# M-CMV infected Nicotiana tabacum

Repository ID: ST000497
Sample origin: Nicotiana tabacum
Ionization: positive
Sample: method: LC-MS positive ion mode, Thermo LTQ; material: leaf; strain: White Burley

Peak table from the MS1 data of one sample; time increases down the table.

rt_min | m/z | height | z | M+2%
1.41 | 500.6 | 1.3e4 | - | -
1.42 | 119.0 | 3.8e4 | - | -
1.42 | 353.9 | 2.2e4 | 1 | -
1.42 | 255.4 | 1.9e4 | - | -
1.42 | 219.2 | 1.7e4 | - | -
1.42 | 141.0 | 1.5e4 | - | -
1.42 | 237.2 | 1.4e4 | - | -
1.42 | 175.1 | 1.1e4 | - | -
1.43 | 684.1 | 1.2e4 | 1 | -
1.43 | 343.2 | 1.1e4 | - | -
1.44 | 168.1 | 5.4e4 | - | -
1.44 | 221.1 | 2.4e4 | - | -
1.44 | 217.1 | 2.2e4 | - | -
1.44 | 192.1 | 1.4e4 | - | -
1.44 | 635.2 | 1.2e4 | 1 | -
1.45 | 226.1 | 3.1e4 | - | -
1.45 | 303.4 | 1.5e4 | - | -
1.45 | 389.4 | 1.3e4 | - | -
1.45 | 248.3 | 1.3e4 | - | -
1.45 | 127.1 | 1.2e4 | - | -
1.45 | 253.1 | 1.2e4 | - | -
1.46 | 204.3 | 4.3e4 | - | -
1.46 | 286.2 | 2.7e4 | - | -
1.46 | 291.2 | 2.1e4 | - | -
1.46 | 478.2 | 1.5e4 | - | -
1.46 | 318.3 | 1.4e4 | - | -
1.46 | 400.2 | 1.3e4 | - | -
1.46 | 216.2 | 1.5e4 | - | -
1.47 | 307.1 | 5.9e4 | 1 | 9
1.47 | 176.1 | 4.8e4 | - | -
1.47 | 410.0 | 4.3e4 | 1 | -
1.47 | 154.1 | 2.5e4 | - | -
1.47 | 347.3 | 1.3e4 | - | -
1.49 | 212.2 | 1.4e4 | - | -
1.49 | 475.5 | 1.4e4 | - | -
1.49 | 317.4 | 1.1e4 | - | -
1.49 | 304.1 | 5.4e4 | 1 | -
1.49 | 260.2 | 1.3e4 | - | -
1.49 | 432.4 | 1.1e4 | 1 | -
1.50 | 284.2 | 2.5e4 | - | -
